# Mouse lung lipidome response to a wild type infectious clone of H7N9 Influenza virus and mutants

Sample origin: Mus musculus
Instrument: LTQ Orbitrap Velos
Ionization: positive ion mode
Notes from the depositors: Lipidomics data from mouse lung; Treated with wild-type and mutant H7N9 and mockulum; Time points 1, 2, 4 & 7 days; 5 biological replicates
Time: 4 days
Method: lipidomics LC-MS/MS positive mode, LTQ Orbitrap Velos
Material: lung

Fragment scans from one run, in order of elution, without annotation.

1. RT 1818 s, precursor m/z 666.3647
215.143(4)
223.051(6)
271.205(9)
279.114(13)
335.177(13)
433.153(9)
453.122(12)
454.126(3)
509.184(49)
510.187(17)
565.247(15)
566.250(6)
621.309(100)
622.312(51)

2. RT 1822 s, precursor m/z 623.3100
147.116(10)
148.120(5)
189.163(3)
239.046(3)
244.997(9)
295.108(4)
296.112(3)
321.028(4)
377.090(6)
378.094(7)
433.152(31)
434.156(52)
435.158(19)
623.314(100)

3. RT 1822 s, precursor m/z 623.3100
295.180(5)
321.083(5)
352.244(7)
377.150(11)
378.144(12)
433.245(70)
434.227(100)
435.215(25)
454.195(7)
509.289(5)
510.276(17)
511.247(6)
566.337(21)
567.332(7)

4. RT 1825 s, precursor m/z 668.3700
223.051(4)
272.208(4)
279.115(4)
280.117(5)
336.181(5)
434.156(3)
435.158(4)
454.128(4)
455.125(5)
510.188(17)
511.190(25)
567.252(8)
622.312(9)
623.314(100)

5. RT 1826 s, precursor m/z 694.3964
437.163(6)
487.130(5)
509.475(7)
551.554(13)
621.412(100)
622.406(11)
631.529(3)
641.681(4)
649.494(3)
659.498(5)
675.565(8)
676.445(5)
677.588(5)

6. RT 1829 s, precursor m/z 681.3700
239.100(8)
262.280(13)
267.270(8)
496.495(20)
501.575(13)
518.666(12)
582.185(10)
583.868(9)
621.316(94)
622.277(100)
639.407(11)
646.643(8)
662.952(29)
663.610(35)

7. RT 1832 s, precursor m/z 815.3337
116.968(36)
184.073(68)
195.035(100)

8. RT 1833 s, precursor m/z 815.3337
184.027(17)
194.973(100)
629.596(33)
630.612(51)
674.545(6)
796.599(9)
797.612(9)

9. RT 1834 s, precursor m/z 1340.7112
457.131(5)
605.379(6)
695.391(7)
719.415(80)
720.377(100)
856.615(7)
866.790(4)
870.607(12)
903.011(5)
908.379(6)
914.614(7)
1250.927(6)
1255.594(6)
1310.688(5)

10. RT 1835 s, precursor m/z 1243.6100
453.356(5)
509.209(4)
621.426(50)
622.438(100)
623.408(43)
845.404(3)
892.424(5)
1011.885(3)
1211.727(4)
1226.561(7)

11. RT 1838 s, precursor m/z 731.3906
184.014(100)
185.108(8)
368.297(6)
393.461(8)
481.431(11)
546.453(10)
590.592(10)
621.442(7)
633.577(31)
646.623(17)
672.554(7)
685.520(7)
713.655(42)
714.553(7)

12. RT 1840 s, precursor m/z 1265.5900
643.341(59)
644.297(100)
645.295(62)
